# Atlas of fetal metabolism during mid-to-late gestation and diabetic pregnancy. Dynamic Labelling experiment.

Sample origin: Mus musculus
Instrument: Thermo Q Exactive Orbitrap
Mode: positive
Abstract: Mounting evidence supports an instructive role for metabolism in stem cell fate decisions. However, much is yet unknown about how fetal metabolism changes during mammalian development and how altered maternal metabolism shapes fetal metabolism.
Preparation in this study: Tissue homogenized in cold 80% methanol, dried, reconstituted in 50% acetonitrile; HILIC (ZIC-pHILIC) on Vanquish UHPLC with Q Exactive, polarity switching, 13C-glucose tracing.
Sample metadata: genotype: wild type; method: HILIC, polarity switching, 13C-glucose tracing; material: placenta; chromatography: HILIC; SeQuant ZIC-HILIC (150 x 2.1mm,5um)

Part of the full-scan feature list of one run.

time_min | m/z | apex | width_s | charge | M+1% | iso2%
12.97 | 375.1364 | 2.1e4 | 17 | - | - | -
12.97 | 147.1198 | 1.9e4 | 33 | - | - | -
12.97 | 212.1080 | 1.8e4 | 33 | - | - | -
12.97 | 567.2415 | 1.7e4 | 20 | - | - | -
12.97 | 603.2311 | 1.4e4 | 17 | - | - | -
12.97 | 289.0521 | 1.3e4 | 20 | - | - | -
12.97 | 189.0808 | 1.3e4 | 20 | - | - | -
12.97 | 273.0675 | 1.2e4 | 20 | - | - | -
12.97 | 710.0738 | 1.1e4 | 26 | - | - | -
12.97 | 543.2227 | 1.0e4 | 13 | - | - | -
12.97 | 553.1132 | 9.4e3 | 20 | - | - | -
12.97 | 169.0879 | 9.2e3 | 20 | - | - | -
12.97 | 170.0912 | 9.2e3 | 20 | - | - | -
12.97 | 85.0651 | 9.1e3 | 27 | - | - | -
12.97 | 113.0596 | 8.1e3 | 76 | - | - | -
12.97 | 469.0135 | 8.0e3 | 13 | - | - | -
12.97 | 147.1312 | 7.8e3 | 17 | - | - | -
12.97 | 443.1441 | 7.5e3 | 16 | - | - | -
12.97 | 225.0896 | 6.5e3 | 20 | - | - | -
12.97 | 130.0780 | 6.0e3 | 17 | - | - | -
12.97 | 206.0887 | 5.7e3 | 61 | - | - | -
12.97 | 192.0731 | 5.6e3 | 16 | - | - | -
12.97 | 279.0997 | 5.3e3 | 23 | - | - | -
12.97 | 156.1378 | 5.3e3 | 53 | - | - | -
12.97 | 242.1571 | 4.9e3 | 94 | - | - | -
12.97 | 135.0801 | 4.3e3 | 211 | - | - | -
12.97 | 388.2519 | 3.5e3 | 30 | - | - | -
12.97 | 129.1383 | 3.3e3 | 26 | - | - | -
13.02 | 214.6462 | 3.1e4 | 20 | 2 | 19 | -
13.02 | 465.1263 | 2.3e4 | 27 | - | - | -
13.02 | 363.0450 | 1.5e4 | 30 | - | - | -
13.02 | 252.0473 | 1.1e4 | 50 | - | - | -
13.02 | 445.1629 | 8.7e3 | 53 | - | - | -
13.02 | 709.7885 | 8.6e3 | 33 | - | - | -
13.02 | 633.2121 | 7.6e3 | 20 | - | - | -
13.02 | 212.1269 | 6.4e3 | 74 | - | - | -
13.02 | 389.0107 | 5.2e3 | 20 | - | - | -
13.02 | 125.0595 | 5.0e3 | 166 | - | - | -
13.02 | 129.0908 | 5.0e3 | 47 | - | - | -
13.02 | 215.1017 | 4.8e3 | 36 | - | - | -
13.02 | 138.0658 | 4.5e3 | 57 | - | - | -
13.08 | 128.0703 | 3.9e4 | 30 | - | - | -
13.08 | 297.0397 | 2.7e4 | 37 | - | - | -
13.08 | 337.0318 | 2.1e4 | 40 | - | - | -
13.08 | 385.0269 | 1.6e4 | 30 | - | - | -
13.08 | 502.9960 | 1.0e4 | 30 | - | - | -
13.08 | 112.1081 | 9.9e3 | 61 | - | - | -
13.08 | 247.0421 | 9.7e3 | 30 | - | - | -
13.08 | 216.0655 | 8.0e3 | 63 | - | - | -
13.08 | 333.0157 | 7.8e3 | 40 | - | - | -
13.08 | 505.1186 | 7.8e3 | 23 | - | - | -
13.08 | 99.0918 | 6.9e3 | 24 | - | - | -
13.08 | 424.1445 | 6.5e3 | 30 | - | - | -
13.08 | 425.0190 | 6.3e3 | 27 | - | - | -
13.08 | 137.0706 | 4.6e3 | 105 | - | - | -
13.08 | 240.1698 | 4.1e3 | 322 | - | - | -
13.08 | 313.0133 | 4.1e3 | 27 | - | - | -
13.13 | 403.0033 | 1.1e4 | 23 | - | - | -
13.13 | 238.1639 | 3.3e3 | 17 | - | - | -
13.24 | 204.1335 | 4.8e3 | 17 | - | - | -
13.30 | 115.0502 | 3.4e3 | 33 | - | - | -
13.36 | 185.1278 | 1.9e4 | 27 | - | - | -
13.36 | 369.2478 | 1.6e4 | 27 | - | - | -
13.36 | 157.1074 | 1.5e4 | 13 | - | - | -
13.36 | 70.0641 | 7.5e3 | 26 | - | - | -
13.36 | 140.9586 | 5.7e3 | 30 | - | - | -
13.36 | 164.9200 | 5.4e3 | 141 | - | - | -
13.36 | 141.0654 | 4.5e3 | 40 | - | - | -
13.36 | 274.9929 | 4.1e3 | 23 | - | - | -
13.36 | 445.1177 | 3.7e3 | 98 | - | - | -
13.41 | 179.1278 | 5.7e4 | 26 | 2 | 17 | -
13.41 | 357.2481 | 4.8e4 | 26 | 1 | 19 | -
13.41 | 174.1233 | 1.2e4 | 20 | - | - | -
13.41 | 362.8961 | 3.8e3 | 20 | - | - | -
13.41 | 238.1788 | 3.2e3 | 20 | - | - | -
13.46 | 175.1054 | 1.8e4 | 20 | - | - | -
13.46 | 213.6383 | 7.7e3 | 20 | - | - | -
13.46 | 243.1570 | 5.1e3 | 13 | - | - | -
13.46 | 197.1531 | 4.2e3 | 227 | - | - | -
13.52 | 157.1079 | 3.9e4 | 20 | - | - | -
13.52 | 219.1080 | 3.5e4 | 23 | - | - | -
13.52 | 179.0895 | 3.4e4 | 23 | - | - | -
13.52 | 70.0649 | 2.5e4 | 20 | - | - | -
13.52 | 213.0740 | 1.5e4 | 20 | - | - | -
13.52 | 178.1287 | 1.3e4 | 29 | - | - | -
13.52 | 296.0504 | 1.1e4 | 189 | - | - | -
13.52 | 253.0953 | 9.0e3 | 26 | - | - | -
13.52 | 260.1707 | 7.9e3 | 16 | - | - | -
13.52 | 179.0632 | 7.5e3 | 351 | - | - | -
13.52 | 128.0816 | 6.6e3 | 49 | - | - | -
13.52 | 180.9034 | 6.4e3 | 117 | - | - | -
13.52 | 191.0528 | 6.4e3 | 30 | - | - | -
13.52 | 131.1288 | 6.3e3 | 20 | - | - | -
13.52 | 144.0426 | 4.7e3 | 33 | - | - | -
13.52 | 180.1013 | 4.6e3 | 220 | - | - | -
13.52 | 87.0786 | 4.4e3 | 17 | - | - | -
13.52 | 160.9010 | 4.4e3 | 141 | - | - | -
13.52 | 322.9089 | 4.1e3 | 26 | - | - | -
13.52 | 73.0634 | 3.8e3 | 26 | - | - | -
13.52 | 74.0234 | 3.2e3 | 20 | - | - | -
